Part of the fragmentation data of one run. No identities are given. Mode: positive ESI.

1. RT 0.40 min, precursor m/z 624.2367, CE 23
mass/charge | INTENSITY
---: | ---:
96.100 | 85
115.125 | 75
156.175 | 79
224.107 | 100
245.140 | 76
297.946 | 73
299.701 | 78
307.778 | 69
320.016 | 84
325.012 | 81
414.035 | 81
482.478 | 71
534.101 | 74

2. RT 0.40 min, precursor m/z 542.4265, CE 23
mass/charge | INTENSITY
---: | ---:
58.890 | 79
67.944 | 81
68.942 | 81
194.947 | 100
208.066 | 77
214.252 | 88
224.874 | 72
385.338 | 78
452.456 | 89

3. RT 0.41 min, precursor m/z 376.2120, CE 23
mass/charge | INTENSITY
---: | ---:
240.828 | 84
291.038 | 87
306.229 | 90
351.010 | 95
351.810 | 100
370.261 | 99
370.389 | 93

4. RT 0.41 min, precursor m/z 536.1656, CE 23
mass/charge | INTENSITY
---: | ---:
60.964 | 21
210.887 | 21
281.051 | 24
299.061 | 100
415.038 | 33
503.106 | 31

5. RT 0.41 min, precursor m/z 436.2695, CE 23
mass/charge | INTENSITY
---: | ---:
73.989 | 87
207.869 | 94
297.194 | 90
332.395 | 83
335.067 | 100
348.762 | 96
371.353 | 96

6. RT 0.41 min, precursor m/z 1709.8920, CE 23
mass/charge | INTENSITY
---: | ---:
150.167 | 79
155.621 | 64
161.720 | 88
168.716 | 71
191.878 | 73
191.890 | 73
203.416 | 92
241.417 | 76
332.921 | 78
358.299 | 83
503.142 | 75
512.946 | 82
593.079 | 75
784.528 | 69
1275.263 | 93
1357.815 | 100

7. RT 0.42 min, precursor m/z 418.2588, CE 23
mass/charge | INTENSITY
---: | ---:
144.000 | 100
201.079 | 83
275.851 | 94
367.195 | 88
373.661 | 93
376.712 | 75

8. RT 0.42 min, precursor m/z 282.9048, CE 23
mass/charge | INTENSITY
---: | ---:
87.066 | 76
97.936 | 100
230.874 | 77

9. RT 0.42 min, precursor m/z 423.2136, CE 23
mass/charge | INTENSITY
---: | ---:
55.067 | 8
102.136 | 8
163.816 | 8
423.214 | 100

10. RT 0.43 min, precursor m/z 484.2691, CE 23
mass/charge | INTENSITY
---: | ---:
80.041 | 50
90.909 | 52
109.976 | 56
203.197 | 54
252.235 | 53
281.034 | 52
299.005 | 58
484.275 | 100

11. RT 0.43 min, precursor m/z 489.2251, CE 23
mass/charge | INTENSITY
---: | ---:
250.782 | 8
253.178 | 10
257.764 | 9
489.225 | 100

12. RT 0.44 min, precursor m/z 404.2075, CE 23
mass/charge | INTENSITY
---: | ---:
91.234 | 80
93.016 | 78
113.396 | 86
134.980 | 91
152.329 | 100
182.979 | 85
219.707 | 88

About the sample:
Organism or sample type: Homo sapiens
Mass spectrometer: Thermo Orbitrap Exploris 240
Study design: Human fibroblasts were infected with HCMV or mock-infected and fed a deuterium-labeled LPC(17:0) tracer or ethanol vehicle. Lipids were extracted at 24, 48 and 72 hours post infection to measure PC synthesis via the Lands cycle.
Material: cultured fibroblast cells
Strain: HFF-hTERT fibroblasts
Treatment: mock infection
Time: 48 hours post infection
Study: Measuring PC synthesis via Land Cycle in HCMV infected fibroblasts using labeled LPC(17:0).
